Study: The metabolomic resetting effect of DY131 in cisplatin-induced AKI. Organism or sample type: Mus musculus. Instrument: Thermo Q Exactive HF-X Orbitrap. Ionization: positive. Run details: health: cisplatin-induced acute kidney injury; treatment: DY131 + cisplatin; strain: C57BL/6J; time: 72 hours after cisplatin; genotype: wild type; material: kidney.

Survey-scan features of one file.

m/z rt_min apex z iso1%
480.3 3.79 5.8e6 - -
416.3 3.79 1.4e6 1 27
504.3 3.79 8.3e5 - -
414.3 3.79 5.1e5 - -
650.9 3.80 1.5e6 1 14
478.3 3.80 8.0e5 - -
454.3 3.82 6.1e6 1 23
650.4 3.82 2.2e6 1 28
468.3 3.82 1.8e6 1 22
313.3 3.82 5.4e5 1 22
672.4 3.83 3.0e6 1 28
466.3 3.83 2.8e6 1 25
672.9 3.83 2.0e6 1 16
123.1 3.83 1.0e6 - -
136.1 3.85 1.1e7 - -
111.1 3.85 8.6e5 - -
694.9 3.86 2.3e6 - -
120.1 3.86 5.2e5 - -
440.3 3.88 6.3e6 1 22
694.4 3.88 3.3e6 1 33
248.2 3.88 8.1e5 - -
526.4 3.89 5.4e6 1 27
155.1 3.89 7.8e5 - -
175.1 3.89 6.9e5 - -
716.4 3.91 4.1e6 1 30
716.9 3.91 2.7e6 1 14
275.1 3.91 2.2e6 - -
540.4 3.92 4.8e5 - -
110.0 3.92 4.7e5 - -
116.1 3.94 7.3e5 - -
137.0 3.95 2.8e8 1 5
269.1 3.95 4.4e7 1 10
537.2 3.95 1.5e7 1 23
178.1 3.95 2.3e6 - -
110.0 3.95 1.3e6 - -
404.1 3.97 1.1e6 1 18
738.9 3.98 2.9e6 1 17
484.3 3.98 7.9e5 - -
380.1 3.98 7.3e5 1 23
512.3 3.98 5.1e5 - -
760.5 4.00 4.5e6 1 35
738.4 4.00 3.9e6 1 41
761.0 4.00 3.7e6 1 14
782.5 4.01 4.4e6 1 36
804.5 4.01 4.0e6 1 35
783.0 4.01 3.5e6 1 15
805.0 4.01 3.1e6 1 17
141.1 4.01 1.1e6 1 14
240.1 4.01 1.0e6 1 15
528.0 4.01 6.1e5 - -
826.5 4.03 2.4e6 1 42
291.1 4.03 1.9e6 1 10
827.0 4.03 1.8e6 1 20
559.1 4.03 7.6e5 1 15
136.1 4.04 8.6e6 - -
307.0 4.04 2.1e6 1 9
542.7 4.04 9.0e5 - -
527.7 4.04 7.0e5 1 20
543.0 4.04 5.7e5 - -
332.1 4.04 4.3e5 - -
557.0 4.06 1.6e6 1 15
542.3 4.06 1.4e6 1 15
557.7 4.06 6.3e5 - -
557.3 4.07 1.3e6 - -
571.7 4.09 1.5e6 1 20
848.5 4.09 1.5e6 1 44
572.0 4.09 1.2e6 1 7
586.7 4.09 1.1e6 - -
849.0 4.09 1.1e6 1 22
572.4 4.09 7.1e5 - -
586.4 4.11 1.4e6 1 17
870.5 4.11 8.8e5 1 45
871.0 4.11 8.4e5 1 23
587.0 4.11 6.7e5 - -
601.0 4.12 1.0e6 - -
892.5 4.12 6.6e5 1 42
893.0 4.12 5.0e5 1 30
601.4 4.14 9.3e5 - -
601.7 4.14 5.5e5 - -
146.0 4.15 5.0e6 1 5
616.0 4.17 8.5e5 1 7
615.7 4.17 7.6e5 1 27
616.4 4.17 4.7e5 - -
630.7 4.18 6.3e5 - -
260.2 4.18 4.5e5 - -
152.1 4.20 2.8e6 1 5
220.1 4.20 9.3e5 1 11
630.4 4.20 6.6e5 1 26
174.0 4.20 5.1e5 - -
645.1 4.20 4.5e5 - -
645.4 4.20 4.3e5 - -
158.1 4.21 1.1e6 1 8
111.1 4.26 8.9e5 - -
134.0 4.26 8.1e5 - -
316.2 4.26 5.5e5 1 21
806.6 4.29 5.7e5 - -
792.6 4.29 5.6e5 - -
144.1 4.31 1.5e6 1 8
112.1 4.35 9.1e6 1 4
244.1 4.35 1.1e6 1 8
546.3 4.35 1.1e6 1 25
355.1 4.35 5.4e5 - -
160.1 4.35 4.6e5 - -
361.3 4.40 2.3e6 1 28
188.1 4.40 6.0e5 1 9
621.3 4.40 5.5e5 1 33
126.1 4.41 7.3e5 - -
214.1 4.41 4.6e5 1 15
258.1 4.41 4.6e5 - -
122.1 4.43 7.0e5 - -
127.1 4.45 6.4e6 - -
223.1 4.45 4.6e5 - -
526.3 4.46 1.7e6 1 28
246.2 4.48 1.4e6 1 12
99.1 4.49 8.6e5 - -
104.1 4.54 1.2e6 - -
583.3 4.56 7.4e5 1 30
341.3 4.56 6.5e5 1 17
601.3 4.56 5.0e5 1 30
165.0 4.57 6.3e5 - -
738.1 4.60 4.6e5 - -
752.8 4.62 5.1e5 - -
737.8 4.62 4.6e5 1 31
767.1 4.63 5.2e5 - -
90.1 4.63 4.6e5 - -
89.0 4.65 2.0e6 - -
122.1 4.65 4.3e5 - -
232.2 4.71 3.9e6 1 11
767.5 4.71 5.6e5 1 47
781.8 4.71 4.6e5 - -
752.4 4.71 4.5e5 - -
782.1 4.73 6.2e5 1 53
796.8 4.73 5.6e5 1 51
796.5 4.73 4.9e5 1 37
811.1 4.73 4.7e5 - -
166.1 4.74 2.8e7 1 9
120.1 4.74 1.6e7 1 8
103.1 4.74 1.3e6 - -
811.5 4.74 5.0e5 1 57
144.1 4.74 4.6e5 - -
251.1 4.74 4.5e5 1 20
782.5 4.74 4.3e5 1 53
152.1 4.77 1.6e7 1 5
284.1 4.77 9.7e6 1 11
188.1 4.77 2.5e6 - -
205.1 4.77 2.3e6 1 12
193.0 4.77 6.0e5 - -
306.1 4.79 9.5e5 - -
840.8 4.79 4.8e5 - -
130.1 4.79 4.8e5 - -
826.2 4.79 4.6e5 1 76
811.8 4.79 4.2e5 1 65
104.1 4.80 1.4e8 - -
132.1 4.80 3.7e7 1 6
86.1 4.80 6.3e6 1 6
135.1 4.80 1.6e6 - -
173.1 4.80 6.6e5 - -
220.1 4.80 6.5e5 - -
104.1 4.85 4.7e8 1 5
207.2 4.85 8.2e6 1 11
104.4 4.85 1.0e6 - -
221.2 4.89 1.7e7 1 10
118.1 4.91 8.9e7 1 5
235.2 4.91 2.3e6 - -
140.1 4.91 9.8e5 - -
127.1 4.91 5.8e5 - -
156.0 4.92 4.3e5 - -
132.1 4.99 2.2e7 1 5
86.1 5.00 5.5e6 1 6
183.1 5.03 4.8e5 - -
218.1 5.05 4.3e6 1 9
282.1 5.08 2.9e6 1 11
127.1 5.08 5.0e5 - -
130.1 5.09 1.7e6 1 5
181.0 5.11 4.5e6 1 6
222.1 5.11 1.4e6 - -
165.1 5.11 1.3e6 - -
136.1 5.12 2.2e6 - -
150.1 5.16 9.5e6 1 5
133.0 5.16 2.0e6 1 8
104.1 5.19 1.5e7 - -
162.1 5.23 5.6e6 1 6
203.1 5.23 5.2e5 - -
116.1 5.23 4.5e5 - -
120.1 5.25 6.2e7 1 5
102.1 5.25 8.9e6 1 4
119.1 5.25 8.8e5 - -
176.2 5.26 7.6e5 - -
246.0 5.28 5.2e5 - -
126.0 5.29 2.8e8 1 2
167.0 5.29 2.7e7 1 4
251.0 5.29 2.3e7 1 3
137.1 5.29 1.5e7 1 6
143.0 5.29 4.9e6 - -
501.1 5.29 4.6e6 1 11
626.1 5.29 3.8e6 1 18
108.0 5.29 2.3e6 - -
376.1 5.29 2.2e6 - -
876.1 5.29 1.6e6 1 31
751.1 5.29 1.5e6 1 20
276.1 5.29 6.8e5 - -
125.6 5.29 5.2e5 - -
753.1 5.29 4.5e5 - -
518.1 5.29 4.2e5 - -
1001.1 5.29 4.2e5 - -
113.0 5.31 4.3e5 - -
226.1 5.34 5.3e5 - -
395.0 5.36 7.3e5 1 22
212.1 5.37 1.3e6 1 9
118.1 5.40 2.1e7 1 5
229.2 5.40 2.6e6 1 10
203.1 5.40 2.0e6 - -
244.1 5.40 5.5e5 - -
72.1 5.40 4.6e5 - -
141.1 5.43 3.9e6 1 5
95.1 5.43 5.7e5 - -
182.1 5.45 7.0e6 1 9
204.1 5.46 6.1e7 1 10
262.2 5.46 1.7e6 - -
85.0 5.46 9.2e5 - -
241.2 5.46 6.7e5 - -
188.1 5.49 6.5e5 - -
184.1 5.51 6.1e5 - -
116.1 5.52 5.6e7 1 5
130.1 5.52 1.4e6 - -
192.0 5.57 3.5e6 - -
194.0 5.57 4.8e5 - -
84.9 5.59 3.2e6 - -
86.9 5.59 1.2e6 - -
182.9 5.59 4.8e5 - -
178.9 5.60 3.4e6 - -
332.9 5.62 4.1e7 1 6
528.8 5.62 8.3e6 1 13
430.9 5.62 8.3e6 1 9
626.8 5.62 8.0e6 1 14
530.8 5.62 3.8e6 1 13
724.8 5.62 2.3e6 1 15
372.8 5.62 1.5e6 - -
822.8 5.62 1.4e6 1 29
726.8 5.62 1.2e6 - -
824.8 5.62 9.7e5 - -
920.8 5.62 9.2e5 - -
96.9 5.62 8.9e5 - -
470.8 5.62 8.7e5 - -
668.8 5.62 6.5e5 - -
922.8 5.62 6.4e5 - -
568.8 5.62 5.8e5 - -
864.7 5.62 5.7e5 - -
962.7 5.62 5.1e5 1 25
960.7 5.62 4.5e5 1 33
1018.7 5.62 4.3e5 - -
136.9 5.63 9.5e7 1 2
234.9 5.63 5.3e7 1 4
628.8 5.63 4.1e6 1 13
432.9 5.63 3.1e6 1 11
290.9 5.63 2.1e6 - -
336.9 5.63 1.4e6 - -
666.8 5.63 1.1e6 - -
764.7 5.63 1.1e6 1 24
238.9 5.63 7.6e5 - -
292.9 5.63 7.1e5 - -
862.7 5.63 6.8e5 1 28
766.7 5.63 6.2e5 - -
140.9 5.63 5.7e5 - -
374.8 5.63 5.7e5 - -
80.0 5.63 5.4e5 - -
486.8 5.63 4.3e5 - -
176.9 5.65 1.9e7 - -
94.9 5.65 6.3e6 - -
178.9 5.65 4.1e6 - -
102.1 5.69 9.5e5 - -
286.1 5.69 9.4e5 - -
248.1 5.72 1.1e7 1 11
120.1 5.72 5.7e6 1 5
218.1 5.76 3.7e6 1 10
181.0 5.76 1.2e6 - -
204.1 5.77 1.3e6 - -
205.1 5.82 2.5e6 1 6
230.1 5.83 7.7e5 1 7
151.1 5.87 3.8e6 1 5
85.1 5.88 2.8e6 - -
160.2 5.88 1.2e6 1 6
245.1 5.90 3.2e6 1 9
283.1 5.90 1.2e6 1 8
184.1 5.90 9.7e5 - -
201.1 5.90 4.5e5 - -
187.1 5.93 1.2e6 1 9
148.0 5.93 4.9e5 1 7
126.1 5.95 2.4e6 - -
118.1 5.95 1.3e6 - -
109.1 5.95 6.4e5 - -
132.1 5.95 6.2e5 1 7
104.1 6.04 6.9e6 1 4
181.0 6.04 1.0e6 1 14
130.1 6.04 7.8e5 - -
198.1 6.06 6.0e5 - -
110.0 6.07 3.4e6 1 14
360.2 6.07 5.2e5 1 22
174.1 6.09 6.1e5 1 6
260.1 6.11 7.0e5 1 11
247.1 6.12 1.8e6 - -
265.1 6.14 2.0e6 - -
122.1 6.14 1.2e6 - -
144.0 6.14 5.4e5 - -
132.1 6.15 1.8e8 1 4
263.1 6.15 6.1e6 - -
114.1 6.15 1.2e6 - -
285.1 6.17 3.9e6 - -
307.1 6.17 2.2e6 - -
154.1 6.18 5.4e7 1 4
176.0 6.18 3.4e7 1 5
136.0 6.18 1.9e7 - -
258.0 6.18 5.1e6 - -
329.1 6.18 1.9e6 - -
216.0 6.18 1.7e6 - -
170.0 6.18 1.4e6 - -
298.0 6.18 1.2e6 - -
364.0 6.18 1.1e6 - -
217.1 6.18 1.0e6 - -
195.1 6.18 9.1e5 - -
105.0 6.20 5.5e7 1 2
269.0 6.20 4.8e7 1 6
187.0 6.20 4.5e7 1 3
129.0 6.20 3.0e7 - -
146.0 6.20 1.1e7 1 4
351.0 6.20 9.1e6 1 10
293.0 6.20 7.7e6 - -
227.0 6.20 6.9e6 1 14
433.0 6.20 6.7e6 - -
515.0 6.20 3.8e6 - -
375.0 6.20 2.9e6 - -
457.0 6.20 2.0e6 - -
333.0 6.20 1.2e6 - -
480.9 6.20 7.7e5 - -
504.1 6.20 4.8e5 - -
184.1 6.21 2.5e7 - -
250.9 6.21 2.2e6 - -
266.1 6.21 1.9e6 - -
200.1 6.21 1.3e6 - -
316.9 6.21 1.2e6 - -
398.9 6.21 1.1e6 - -
211.0 6.21 4.8e5 - -
234.9 6.23 9.5e5 - -
274.9 6.23 7.1e5 - -
168.9 6.23 5.3e5 - -
162.1 6.24 1.5e8 1 7
102.1 6.24 7.3e5 - -
103.0 6.24 4.9e5 - -
118.1 6.27 2.5e6 - -
261.1 6.27 4.6e5 - -
120.1 6.29 2.8e6 1 6
204.1 6.29 4.7e5 1 10
132.1 6.30 1.3e7 1 4
144.1 6.32 6.5e5 - -
125.1 6.32 4.3e5 - -
146.1 6.34 1.9e6 - -
175.1 6.35 4.9e5 - -
129.1 6.37 4.3e6 - -
362.2 6.37 7.3e5 - -
117.1 6.41 2.0e7 - -
99.1 6.41 3.0e6 1 4
174.1 6.41 6.5e5 - -
244.1 6.41 5.5e5 - -
76.0 6.41 4.3e5 - -
90.1 6.45 4.2e6 1 14
123.1 6.45 3.2e6 1 6
255.1 6.45 1.8e6 1 20
241.1 6.48 9.5e5 1 8
263.1 6.48 5.8e5 - -
229.2 6.49 1.8e6 1 11
148.0 6.49 1.7e6 - -
136.1 6.51 2.0e6 - -
393.2 6.51 7.4e5 1 16
111.1 6.51 5.2e5 - -
406.1 6.51 4.3e5 1 14
217.1 6.52 7.2e5 1 8
104.1 6.56 9.6e6 1 4
86.1 6.56 2.3e6 - -
87.0 6.56 2.0e6 - -
258.1 6.57 6.8e5 - -
231.2 6.57 4.7e5 - -
110.1 6.57 4.5e5 - -
147.1 6.59 5.2e7 1 5
130.0 6.59 2.9e7 1 5
84.0 6.59 5.4e6 1 4
169.1 6.59 4.6e6 - -
171.1 6.59 3.1e6 1 6
185.0 6.59 1.6e6 - -
101.1 6.59 1.0e6 - -
316.2 6.59 6.9e5 1 17
191.0 6.59 6.8e5 - -
244.1 6.60 1.2e6 1 10
261.1 6.60 1.1e6 - -
283.1 6.60 1.1e6 - -
299.1 6.60 7.2e5 1 11
146.1 6.63 1.8e7 - -
199.0 6.63 4.5e5 - -
106.0 6.65 1.6e6 1 3
228.1 6.65 5.7e5 - -
176.1 6.68 3.9e6 1 8
